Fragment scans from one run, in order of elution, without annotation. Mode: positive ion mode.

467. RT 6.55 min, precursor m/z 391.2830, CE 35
[149.047, 1000]
[150.064, 337]
[166.985, 214]
[168.091, 76]
[183.226, 31]
[191.205, 29]
[194.181, 14]
[261.290, 69]
[262.974, 25]
[278.894, 168]
[279.973, 362]
[281.346, 13]
[287.277, 32]
[303.014, 10]
[324.937, 14]
[334.065, 14]
[348.917, 48]
[351.925, 17]
[364.386, 14]
[365.274, 16]
[371.746, 39]
[373.097, 14]
[374.046, 126]
[374.978, 33]

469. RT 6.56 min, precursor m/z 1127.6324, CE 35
[937.941, 1000]
[1081.380, 477]

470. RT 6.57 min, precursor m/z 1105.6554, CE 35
[793.664, 1000]
[998.151, 869]

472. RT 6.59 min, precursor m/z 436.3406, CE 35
[148.979, 55]
[279.035, 12]
[324.177, 15]
[380.189, 12]
[390.467, 97]
[391.083, 1000]
[392.894, 13]
[394.950, 14]
[417.869, 47]
[418.823, 20]
[426.864, 25]

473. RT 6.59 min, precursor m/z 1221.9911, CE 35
[453.059, 12]
[543.061, 11]
[634.253, 17]
[654.250, 20]
[655.266, 26]
[665.983, 21]
[667.061, 11]
[766.247, 25]
[778.282, 53]
[846.070, 18]
[858.245, 20]
[866.260, 82]
[869.937, 11]
[878.210, 230]
[879.287, 25]
[889.848, 27]
[890.493, 72]
[969.956, 34]
[978.172, 265]
[979.120, 48]
[990.093, 403]
[991.095, 23]
[1069.854, 15]
[1090.173, 1000]
[1091.112, 35]

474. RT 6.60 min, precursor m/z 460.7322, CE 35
[193.221, 14]
[283.278, 32]
[301.303, 47]
[313.165, 11]
[328.309, 19]
[377.192, 46]
[404.403, 30]
[413.919, 19]
[415.075, 15]
[416.879, 56]
[419.133, 1000]
[420.039, 87]
[425.054, 16]
[425.939, 20]
[432.798, 57]
[439.875, 87]
[442.030, 106]
[443.225, 127]
[449.959, 18]
[451.406, 35]
[456.822, 50]

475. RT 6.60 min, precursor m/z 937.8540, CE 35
[449.272, 365]
[854.946, 1000]
[875.614, 603]
[880.871, 315]
[882.604, 533]
[894.185, 110]

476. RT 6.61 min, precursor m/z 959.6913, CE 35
[764.043, 221]
[832.578, 275]
[942.133, 1000]
[948.526, 729]

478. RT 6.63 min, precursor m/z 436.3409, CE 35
[148.921, 46]
[167.162, 17]
[227.246, 11]
[279.090, 24]
[390.450, 107]
[391.146, 1000]
[395.025, 91]
[412.174, 34]
[417.267, 12]
[419.371, 23]
[427.170, 19]

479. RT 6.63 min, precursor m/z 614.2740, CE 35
[524.779, 161]
[525.983, 106]
[569.237, 178]
[570.202, 109]
[572.991, 220]
[588.797, 94]
[596.208, 1000]
[597.411, 419]
[604.871, 371]
[606.192, 472]
[610.500, 214]

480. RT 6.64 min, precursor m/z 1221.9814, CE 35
[381.140, 11]
[475.190, 30]
[566.101, 18]
[633.897, 11]
[647.088, 11]
[655.118, 14]
[665.926, 21]
[746.255, 14]
[758.146, 29]
[766.217, 83]
[767.473, 13]
[778.184, 97]
[858.295, 35]
[866.214, 59]
[871.148, 10]
[878.121, 226]
[879.426, 54]
[890.311, 157]
[891.247, 25]
[958.114, 38]
[970.070, 16]
[978.072, 257]
[979.193, 64]
[990.087, 664]
[991.196, 104]
[1070.065, 26]
[1071.438, 30]
[1090.181, 1000]
[1091.404, 68]

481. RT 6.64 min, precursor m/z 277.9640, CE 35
[104.966, 10]
[108.063, 19]
[121.165, 11]
[150.137, 49]
[151.176, 16]
[166.154, 14]
[199.027, 14]
[207.029, 18]
[211.225, 14]
[217.214, 20]
[218.162, 49]
[219.132, 20]
[220.926, 141]
[222.012, 19]
[231.144, 42]
[232.101, 61]
[233.070, 24]
[235.164, 1000]
[236.812, 699]
[241.164, 10]
[246.928, 19]
[249.266, 26]
[250.195, 72]
[254.824, 19]
[257.814, 20]
[259.260, 147]
[260.145, 174]
[261.091, 19]
[265.839, 60]

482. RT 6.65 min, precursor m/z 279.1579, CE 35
[86.961, 30]
[91.058, 37]
[104.849, 57]
[125.080, 32]
[127.038, 18]
[130.992, 98]
[149.044, 715]
[152.932, 41]
[156.847, 26]
[161.032, 22]
[167.020, 1000]
[177.216, 98]
[181.165, 22]
[187.006, 17]
[191.226, 23]
[194.948, 40]
[201.103, 118]
[204.934, 993]
[206.954, 26]
[214.997, 113]
[221.157, 116]
[223.177, 39]
[232.220, 27]
[232.915, 508]
[235.095, 118]
[236.910, 43]
[238.096, 346]
[238.940, 19]
[243.118, 142]
[244.076, 13]
[251.179, 79]
[252.094, 70]
[253.296, 23]
[259.138, 19]
[261.020, 571]
[265.257, 19]

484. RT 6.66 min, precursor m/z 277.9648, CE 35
[129.896, 11]
[149.140, 15]
[161.180, 18]
[164.915, 11]
[168.180, 10]
[175.115, 23]
[176.036, 13]
[177.191, 59]
[182.984, 14]
[191.154, 31]
[193.113, 38]
[207.012, 11]
[216.224, 12]
[219.026, 11]
[222.145, 12]
[222.963, 27]
[231.148, 30]
[232.010, 98]
[233.253, 45]
[234.253, 35]
[235.252, 1000]
[236.248, 236]
[236.964, 456]
[240.961, 20]
[250.125, 21]
[250.873, 14]
[251.979, 14]
[254.901, 27]
[257.282, 22]
[259.267, 85]
[260.010, 209]
[264.179, 15]
[265.931, 31]

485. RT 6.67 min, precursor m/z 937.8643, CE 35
[417.411, 507]
[431.023, 118]
[811.747, 73]
[872.720, 1000]
[917.727, 118]

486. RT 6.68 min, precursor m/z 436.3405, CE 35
[149.103, 34]
[250.881, 65]
[261.096, 28]
[262.051, 48]
[274.170, 30]
[280.182, 22]
[295.263, 24]
[308.082, 23]
[335.298, 12]
[340.804, 42]
[346.968, 10]
[356.905, 42]
[363.303, 39]
[366.253, 12]
[376.176, 70]
[378.044, 18]
[380.902, 13]
[391.361, 668]
[392.156, 1000]
[395.895, 248]
[396.841, 28]
[409.276, 12]
[416.330, 57]
[418.799, 22]
[419.455, 71]
[424.175, 104]
[425.164, 31]
[427.094, 96]
[428.130, 60]

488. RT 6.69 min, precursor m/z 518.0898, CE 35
[150.026, 513]
[261.170, 250]
[296.290, 583]
[315.955, 256]
[379.367, 345]
[422.480, 309]
[430.172, 158]
[438.923, 227]
[455.739, 345]
[461.959, 308]
[465.999, 619]
[472.121, 816]
[476.660, 231]
[478.043, 385]
[482.888, 170]
[495.718, 552]
[499.467, 1000]
[500.080, 691]
[501.662, 937]
[503.356, 109]

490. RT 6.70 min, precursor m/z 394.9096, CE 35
[133.034, 54]
[168.080, 64]
[179.152, 141]
[253.889, 143]
[265.096, 101]
[276.146, 65]
[282.961, 276]
[293.064, 58]
[295.075, 103]
[306.995, 79]
[307.784, 41]
[310.935, 195]
[311.833, 138]
[316.114, 88]
[320.247, 54]
[322.951, 195]
[330.335, 57]
[335.243, 105]
[335.924, 30]
[337.125, 71]
[339.141, 419]
[339.946, 41]
[345.656, 82]
[348.944, 363]
[352.218, 84]
[353.388, 687]
[354.126, 625]
[367.447, 192]
[370.764, 168]
[376.231, 339]
[377.081, 1000]
[380.776, 64]
[385.216, 161]
[392.919, 41]

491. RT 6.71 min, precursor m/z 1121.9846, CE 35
[454.323, 14]
[546.231, 14]
[567.195, 15]
[654.377, 24]
[666.200, 21]
[667.015, 11]
[678.079, 70]
[746.458, 22]
[747.139, 25]
[758.207, 20]
[766.085, 51]
[767.362, 10]
[768.288, 10]
[777.127, 20]
[778.220, 186]
[779.454, 27]
[790.092, 128]
[858.177, 75]
[878.066, 277]
[879.037, 104]
[890.266, 321]
[891.279, 88]
[969.725, 77]
[990.111, 1000]
[991.179, 127]
[1000.407, 10]
[1030.064, 10]
[1066.359, 22]

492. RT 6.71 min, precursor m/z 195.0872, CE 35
[83.958, 15]
[89.000, 20]
[107.036, 12]
[110.079, 43]
[133.087, 44]
[134.928, 25]
[136.937, 16]
[138.005, 1000]
[139.114, 12]
[149.096, 42]
[151.110, 29]
[152.917, 55]
[153.958, 32]
[163.072, 35]
[166.951, 61]
[177.055, 231]

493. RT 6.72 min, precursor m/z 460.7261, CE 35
[141.821, 12]
[209.133, 26]
[248.281, 22]
[332.280, 11]
[338.819, 12]
[364.071, 21]
[379.369, 26]
[381.789, 25]
[396.658, 94]
[400.929, 29]
[415.153, 57]
[419.263, 1000]
[420.255, 85]
[421.931, 15]
[424.879, 32]
[430.439, 28]
[432.162, 10]
[436.432, 36]
[437.788, 10]
[442.026, 105]
[442.886, 45]
[445.876, 42]
[451.378, 26]
[455.919, 38]

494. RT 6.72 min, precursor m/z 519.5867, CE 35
[190.103, 224]
[281.284, 323]
[299.089, 271]
[346.419, 958]
[399.946, 341]
[421.517, 150]
[461.028, 259]
[473.742, 578]
[478.836, 171]
[489.194, 172]
[491.320, 544]
[498.163, 443]
[502.806, 1000]
[516.448, 278]

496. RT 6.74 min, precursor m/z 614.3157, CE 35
[228.988, 108]
[373.283, 87]
[403.223, 197]
[479.107, 370]
[552.969, 240]
[554.766, 281]
[562.263, 444]
[567.938, 119]
[569.685, 1000]
[573.022, 603]
[574.716, 443]
[576.029, 217]
[584.379, 474]
[596.748, 195]
[597.528, 119]
[598.963, 248]
[600.669, 501]

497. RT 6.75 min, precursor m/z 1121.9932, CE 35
[434.064, 16]
[441.095, 16]
[442.233, 17]
[550.763, 24]
[555.088, 22]
[614.341, 31]
[658.477, 17]
[666.121, 81]
[678.074, 24]
[747.285, 21]
[758.125, 11]
[767.071, 20]
[778.159, 244]
[779.065, 44]
[790.166, 75]
[858.019, 124]
[878.188, 358]
[879.156, 97]
[880.358, 24]
[890.156, 391]
[891.470, 40]
[970.242, 102]
[974.658, 49]
[990.206, 1000]
[991.367, 141]
[1009.073, 21]
[1010.284, 15]

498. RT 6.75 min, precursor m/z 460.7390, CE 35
[248.072, 10]
[285.989, 15]
[292.225, 14]
[293.209, 13]
[369.788, 11]
[371.730, 21]
[398.844, 17]
[413.805, 25]
[415.181, 48]
[416.887, 25]
[419.210, 1000]
[429.092, 49]
[432.943, 22]
[439.803, 83]
[442.491, 43]
[443.201, 16]
[451.462, 64]

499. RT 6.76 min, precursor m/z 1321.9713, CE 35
[543.088, 23]
[555.045, 11]
[634.278, 47]
[646.057, 10]
[654.588, 58]
[665.907, 12]
[667.032, 24]
[745.962, 16]
[754.182, 25]
[754.990, 13]
[767.089, 11]
[778.244, 10]
[856.034, 38]
[866.218, 96]
[867.035, 28]
[875.379, 11]
[878.142, 154]
[879.156, 29]
[959.286, 26]
[965.730, 22]
[967.033, 35]
[978.181, 280]
[990.348, 251]
[1058.110, 59]
[1069.381, 13]
[1069.999, 19]
[1078.088, 228]
[1090.197, 586]
[1108.281, 15]
[1170.506, 16]
[1190.180, 1000]
[1302.355, 38]
[1306.408, 21]
[1315.111, 79]

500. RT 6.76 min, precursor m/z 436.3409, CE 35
[149.141, 18]
[168.038, 12]
[201.911, 26]
[233.851, 21]
[245.042, 22]
[262.750, 59]
[324.689, 12]
[390.878, 277]
[392.134, 1000]
[395.431, 65]
[396.106, 21]
[401.267, 21]
[412.896, 18]
[418.947, 112]
[420.211, 20]
[422.220, 57]
[428.761, 123]

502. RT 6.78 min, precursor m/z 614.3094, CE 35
[265.109, 459]
[324.105, 449]
[357.232, 1000]
[411.374, 149]
[462.660, 521]
[473.804, 459]
[483.184, 176]
[493.410, 472]
[568.203, 827]
[571.714, 647]
[572.840, 396]
[573.711, 189]
[578.686, 163]
[584.707, 607]
[590.298, 399]
[595.663, 563]
[597.237, 594]

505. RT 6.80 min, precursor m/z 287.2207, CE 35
[110.922, 101]
[121.084, 83]
[123.061, 130]
[124.909, 49]
[132.045, 43]
[147.146, 53]
[157.025, 79]
[163.013, 49]
[182.056, 37]
[183.051, 73]
[187.106, 141]
[188.883, 157]
[191.214, 73]
[199.037, 60]
[201.018, 48]
[202.072, 82]
[203.020, 809]
[204.163, 44]
[205.000, 76]
[215.071, 83]
[222.822, 242]
[225.041, 687]
[229.180, 33]
[231.066, 178]
[239.961, 35]
[241.059, 272]
[243.084, 127]
[244.951, 159]
[245.919, 1000]
[251.175, 111]
[255.135, 77]
[259.163, 233]
[269.232, 870]
[270.149, 57]
[272.213, 69]
[277.915, 74]

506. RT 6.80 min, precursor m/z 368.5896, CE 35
[116.047, 13]
[131.035, 15]
[149.026, 13]
[219.260, 13]
[237.132, 22]
[238.197, 38]
[261.160, 18]
[264.097, 15]
[281.179, 13]
[293.088, 27]
[294.332, 10]
[295.066, 56]
[296.313, 13]
[309.063, 20]
[321.997, 15]
[323.296, 36]
[324.318, 19]
[325.237, 39]
[327.214, 1000]
[328.086, 68]
[338.263, 13]
[340.117, 21]
[341.761, 18]
[345.214, 197]
[350.149, 63]
[351.212, 39]
[353.299, 20]
[357.102, 56]
[359.410, 26]
[363.061, 36]

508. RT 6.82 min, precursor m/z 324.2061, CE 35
[212.047, 37]
[268.162, 1000]

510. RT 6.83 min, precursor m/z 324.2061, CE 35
[212.257, 29]
[213.039, 31]
[268.186, 636]
[269.162, 1000]
[306.957, 21]

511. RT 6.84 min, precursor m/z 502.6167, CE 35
[199.054, 50]
[246.227, 240]
[341.354, 123]
[385.949, 207]
[388.274, 232]
[419.420, 517]
[428.120, 156]
[428.966, 68]
[432.058, 186]
[437.100, 201]
[439.159, 104]
[443.233, 100]
[456.136, 262]
[457.281, 110]
[461.050, 158]
[461.758, 304]
[473.507, 110]
[478.215, 152]
[484.684, 1000]
[485.537, 358]
[493.825, 268]
[494.454, 238]

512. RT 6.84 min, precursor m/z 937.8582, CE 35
[417.360, 500]
[430.850, 104]
[850.053, 104]
[881.360, 261]
[923.955, 1000]

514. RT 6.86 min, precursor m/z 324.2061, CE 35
[212.059, 36]
[268.165, 1000]

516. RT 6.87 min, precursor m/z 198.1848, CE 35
[66.997, 135]
[69.036, 329]
[71.084, 84]
[72.060, 118]
[78.938, 139]
[80.988, 440]
[83.002, 922]
[84.097, 27]
[85.037, 81]
[86.010, 187]
[91.089, 38]
[93.051, 385]
[95.004, 327]
[96.037, 48]
[96.984, 848]
[100.085, 206]
[106.985, 522]
[109.140, 122]
[111.075, 233]
[114.051, 272]
[121.052, 411]
[123.111, 72]
[123.991, 81]
[125.145, 82]
[128.134, 229]
[134.952, 76]
[137.066, 34]
[139.010, 59]
[140.112, 43]
[142.119, 60]
[157.009, 1000]
[163.160, 114]
[169.968, 48]
[174.880, 24]
[180.022, 444]
[181.106, 38]

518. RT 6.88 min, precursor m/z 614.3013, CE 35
[299.040, 416]
[413.746, 456]
[454.285, 532]
[462.881, 455]
[503.177, 378]
[521.196, 340]
[524.681, 691]
[538.591, 1000]
[556.832, 455]
[567.884, 678]
[572.673, 457]
[577.812, 295]
[585.760, 379]
[590.053, 223]
[590.840, 637]
[592.817, 439]
[593.434, 520]
[596.022, 514]
[597.298, 247]

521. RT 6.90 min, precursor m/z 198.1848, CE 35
[67.036, 70]
[68.981, 432]
[70.972, 89]
[72.077, 159]
[79.010, 129]
[81.042, 341]
[83.068, 692]
[83.892, 27]
[84.978, 50]
[86.035, 203]
[91.109, 51]
[93.061, 327]
[95.064, 371]
[95.920, 42]
[96.996, 758]
[100.075, 262]
[105.039, 27]
[107.023, 493]
[109.014, 133]
[110.051, 52]
[110.997, 367]
[114.042, 351]
[121.053, 340]
[124.019, 54]
[125.070, 175]
[128.133, 185]
[133.006, 29]
[135.073, 129]
[138.133, 82]
[139.149, 97]
[152.110, 36]
[154.127, 38]
[157.017, 1000]
[170.111, 50]
[180.077, 452]
[181.157, 25]

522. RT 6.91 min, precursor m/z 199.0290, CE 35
[67.025, 28]
[69.051, 95]
[70.082, 13]
[70.990, 14]
[72.060, 53]
[78.980, 37]
[81.077, 82]
[82.098, 20]
[82.983, 182]
[84.015, 33]
[86.077, 41]
[93.041, 74]
[95.027, 95]
[96.030, 21]
[96.966, 211]
[97.933, 22]
[100.139, 50]
[107.077, 140]
[108.039, 13]
[109.027, 47]
[110.942, 140]
[114.083, 89]
[121.161, 123]
[123.034, 16]
[124.163, 17]
[125.059, 25]
[128.124, 63]
[135.067, 33]
[139.115, 33]
[155.186, 13]
[156.185, 15]
[157.896, 1000]
[163.102, 27]
[171.126, 13]
[180.219, 28]
[181.116, 49]

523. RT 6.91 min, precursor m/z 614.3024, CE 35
[176.012, 351]
[223.116, 60]
[298.895, 211]
[405.460, 237]
[442.247, 194]
[516.753, 152]
[522.065, 113]
[533.603, 279]
[534.836, 194]
[563.389, 415]
[572.748, 517]
[577.716, 77]
[585.034, 110]
[591.810, 447]
[596.027, 1000]
[596.900, 342]

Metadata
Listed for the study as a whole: Petroselinum crispum, blank sample
MS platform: LTQ-FT (Thermo Fisher Scientific)
This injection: treatment: cultivation shelf grown; tissue: root; cultivar: Paramount
Data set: LC-MS analysis of parsley
